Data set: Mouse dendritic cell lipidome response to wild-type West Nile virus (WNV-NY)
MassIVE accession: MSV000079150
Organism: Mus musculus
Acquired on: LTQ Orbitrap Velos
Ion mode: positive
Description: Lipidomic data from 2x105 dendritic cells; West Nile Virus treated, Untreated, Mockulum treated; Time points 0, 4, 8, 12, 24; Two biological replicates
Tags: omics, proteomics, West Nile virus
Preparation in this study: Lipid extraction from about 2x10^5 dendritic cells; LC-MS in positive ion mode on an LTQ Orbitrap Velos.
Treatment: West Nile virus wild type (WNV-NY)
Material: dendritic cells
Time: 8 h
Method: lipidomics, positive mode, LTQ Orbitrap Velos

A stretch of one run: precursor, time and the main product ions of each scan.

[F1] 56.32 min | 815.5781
116.9688:6
125.0007:3
184.0747:100
185.0781:12
195.0375:21
219.1759:23
233.1915:4
310.3134:3
545.2422:10
563.2520:10
621.3529:4

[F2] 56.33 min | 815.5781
183.9879:14
185.0723:3
194.9681:11
203.0413:6
217.2256:3
219.0770:100
233.1327:32
362.2016:5
383.1554:2
506.3590:4
524.2319:10
545.2274:8
563.2788:4
574.3333:3
580.4125:2
596.4158:4
597.4388:4
609.2349:10
621.3463:12
629.8124:4
630.5115:11
686.4559:2
742.4391:16
796.9463:4
798.3297:40

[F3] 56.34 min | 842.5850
184.1239:36
311.2900:9
459.4517:30
505.3401:22
541.9771:15
549.3710:9
587.6498:10
650.6373:9
651.7058:9
656.6415:23
657.6722:78
662.6066:27
696.9125:12
701.6577:34
702.6532:45
730.2653:13
757.7909:27
766.6239:12
783.7888:27
784.6804:24
786.8192:48
787.5311:71
806.6195:12
807.8354:10
810.7473:11
823.6321:26
824.7062:100
825.7458:36

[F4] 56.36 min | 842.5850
184.0855:37
459.3777:15
504.4632:10
505.2659:33
599.5944:12
622.3711:10
655.6886:22
656.6121:15
657.7117:100
662.4252:23
701.5123:55
702.4899:33
728.5239:12
730.4545:20
741.5127:11
756.5660:12
757.6248:17
766.7084:31
783.4979:29
784.6016:19
786.6201:43
787.4628:70
799.4613:14
807.6746:36
824.0844:42
824.8003:72
825.7292:16
833.7139:14

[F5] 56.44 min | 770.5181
184.0747:29
185.0783:3
186.0789:1
205.1602:2
219.1758:3
334.1787:6
552.3475:20
629.5533:3
770.5162:100

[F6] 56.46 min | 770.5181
184.0100:15
185.0041:3
219.1393:4
334.1960:20
552.3903:100
553.3827:13
628.6461:5
629.6176:57
714.5033:5

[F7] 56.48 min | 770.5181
184.0086:14
184.9811:3
219.0921:3
334.1733:17
552.3810:100
553.3772:12
627.6946:3
628.5823:4
629.5825:71
714.5168:5

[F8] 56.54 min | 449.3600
83.1188:3
85.1061:45
86.1111:17
99.0927:31
141.0849:98
142.1000:73
143.0663:21
149.0627:5
150.0418:3
192.1269:3
289.0949:34
290.1558:96
291.1435:100
291.9862:2
297.2606:7
307.2014:11
308.1989:37
309.2191:47
347.3800:3
377.2655:4
393.2077:4
403.6728:3
430.4259:2
431.4706:25

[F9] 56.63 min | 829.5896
184.1558:8
203.1852:9
219.1377:100
309.3579:2
312.3278:2
640.4438:3
644.1757:2
755.5502:2
769.6439:3
770.5541:4
773.5874:5
783.4993:2
794.6117:3
797.6283:2
811.7056:9

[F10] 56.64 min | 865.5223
181.0275:5
184.0747:4
283.1117:3
313.1223:11
369.1855:14
391.2275:14
487.1324:3
523.3224:8
543.1951:43
579.3857:100
599.2581:78
655.3207:38

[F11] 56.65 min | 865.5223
579.3931:100
580.1351:3
599.2630:13
655.3127:22
809.4816:28

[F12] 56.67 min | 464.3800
123.1325:3
165.0252:2
249.1569:3
281.1727:3
282.2926:6
332.1074:4
338.3686:3
371.0573:4
404.3087:5
406.2318:3
407.3640:4
408.3298:9
417.3974:4
418.4545:6
419.4267:10
428.4702:7
432.5189:4
436.4107:10
446.3929:100
447.3757:21
455.1795:2

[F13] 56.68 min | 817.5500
146.9825:4
154.8565:3
184.0745:100
185.0780:17
186.0786:7
195.0357:4
219.1754:29
310.3137:15
465.2939:3
486.0135:4
516.1473:4
626.7034:3

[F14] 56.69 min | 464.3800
226.1572:3
249.2388:3
263.0663:2
292.3258:4
334.3097:4
338.4057:2
348.3326:2
352.3372:3
362.4271:3
364.3943:6
368.2682:2
392.4784:6
394.4850:2
404.3673:4
406.4574:3
407.4444:4
408.4348:21
409.1289:2
410.4308:3
414.3004:2
417.4123:8
419.4744:10
428.4926:16
429.4667:4
441.1087:3
446.4585:100
447.3533:31

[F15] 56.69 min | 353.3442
95.0864:26
97.1020:17
101.0607:2
103.0762:6
109.1021:20
111.1178:12
117.0920:2
121.1021:3
123.1178:13
125.0969:4
125.1336:3
135.1178:4
137.1335:7
139.1128:4
149.1336:4
151.1491:3
153.1286:4
163.1492:2
167.1441:2
177.1651:2
187.1711:2
215.2017:2
261.2606:2
263.2756:4
279.2703:2
281.2861:13
299.2968:100
353.3407:79

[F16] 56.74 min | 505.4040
281.1744:10
415.4966:5
417.0942:5
419.5121:6
431.4755:5
433.3907:9
435.3635:7
445.3605:6
469.5578:6
487.5034:100
488.3890:61
489.2599:17
495.6729:7

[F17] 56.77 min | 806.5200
152.0079:7
184.0748:8
219.1760:5
241.1583:5
370.1769:23
588.3459:16
806.5139:100

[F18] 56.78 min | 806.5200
184.1159:3
241.1693:7
370.1946:47
588.4143:100
589.3694:4

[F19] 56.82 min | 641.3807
194.9946:100
195.8651:6
255.1924:2
298.8730:2
311.0576:2
312.3767:3
340.0864:5
355.3583:3
357.2119:4
381.4303:3
417.4200:3
435.3372:3
497.4247:4
500.4542:2
546.8127:4
559.7806:3
577.9374:2
584.3562:4
585.3723:6
598.5946:2
605.5657:5
622.4258:3
623.6311:33
624.4298:40
625.2565:5

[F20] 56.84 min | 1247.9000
369.1763:22
719.6949:36
735.4543:25
806.4681:42
916.1715:78
941.6685:26
969.6704:100
1001.8221:26
1029.8268:39
1059.9872:17
1191.3461:14
1192.6232:32
1203.7296:39

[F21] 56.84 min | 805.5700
96.1331:3
116.9685:3
121.1042:3
126.1632:3
152.0078:62
168.1224:3
184.0739:18
195.0356:5
219.1758:65
220.1799:10
221.1811:5
236.7780:3
241.1582:46
247.2845:3
270.1459:2
270.1854:3
318.9020:3
337.0510:3
370.1764:100
500.2482:3
588.3441:41
621.8678:2
621.9087:2
636.3031:3
771.4228:3

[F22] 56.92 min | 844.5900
219.1680:3
502.1003:2
563.4141:3
570.3123:3
583.6868:2
584.6616:3
588.8602:2
620.4948:5
626.3914:5
703.5631:4
732.4484:19
781.7097:2
785.0557:3
788.5051:100
789.4867:4
825.8053:2
826.8246:7

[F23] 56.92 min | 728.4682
121.1072:3
174.8456:3
184.0746:100
199.2216:3
255.0980:3
337.2754:3
339.2897:13
365.2897:3
473.1440:3
728.4596:18

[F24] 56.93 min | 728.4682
184.0568:45
338.2078:4
339.2317:18
346.3044:4
364.3720:14
365.3216:6
390.2549:100
391.1079:7
392.3084:11
422.3604:3
437.4893:4
441.4056:5
455.3075:3
483.0008:4
511.4447:5
565.4836:9
585.4424:4
587.0139:7
587.6960:39
665.6956:3
668.8298:6
669.6224:8
672.2045:14
683.0908:4
693.5743:18
696.7634:3
710.6190:28
711.6465:47

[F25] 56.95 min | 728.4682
183.9965:47
292.3367:4
339.2950:26
364.3354:12
381.2035:5
390.3558:100
392.4654:11
441.4105:6
462.4466:4
466.1407:4
469.3694:8
483.2319:7
509.5584:10
537.7908:4
539.4998:6
543.4606:5
553.5510:4
587.5243:56
598.7720:4
643.5360:5
668.6741:4
669.6901:8
672.4318:15
684.6793:8
693.6119:31
700.7014:4
710.5925:47
711.6045:47

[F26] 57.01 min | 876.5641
237.2980:16
300.2747:19
394.3128:24
425.0139:17
440.1019:31
442.7748:17
505.3212:37
549.2676:43
575.6438:24
577.7876:50
603.6719:47
616.7092:45
634.5560:32
635.4995:17
659.4850:22
695.7834:21
735.8635:22
747.5074:25
748.5328:25
774.4773:27
795.0388:38
814.8350:27
815.6946:70
820.3459:71
832.5542:21
840.7216:76
858.6415:100
859.6824:23

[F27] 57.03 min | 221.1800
109.1267:10
162.0150:7
203.1078:32
204.1799:55
205.1935:100

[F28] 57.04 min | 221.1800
109.0363:9
165.1397:5
193.0424:9
204.2445:100
205.1621:62

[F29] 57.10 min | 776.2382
184.0102:11
222.9683:5
266.9969:3
280.9944:20
297.0464:10
341.0591:7
355.0203:20
371.0276:33
385.2042:5
386.4006:2
387.2718:27
388.7836:10
390.2292:78
391.2382:7
392.3354:9
429.0581:33
445.0834:25
503.0410:65
519.1049:13
635.5627:12
725.1072:4
739.2819:5
739.9694:6
741.1017:100
757.5798:5
758.6202:17

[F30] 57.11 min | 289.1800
105.1182:5
107.1199:19
113.0150:6
114.1021:10
119.0177:6
133.0497:8
139.1368:14
165.1778:8
177.1761:33
179.1628:7
189.1371:16
193.9408:7
219.2723:17
225.0249:14
229.0541:7
233.1969:13
243.1473:7
247.3110:12
261.9881:7
271.2071:100
272.2724:14
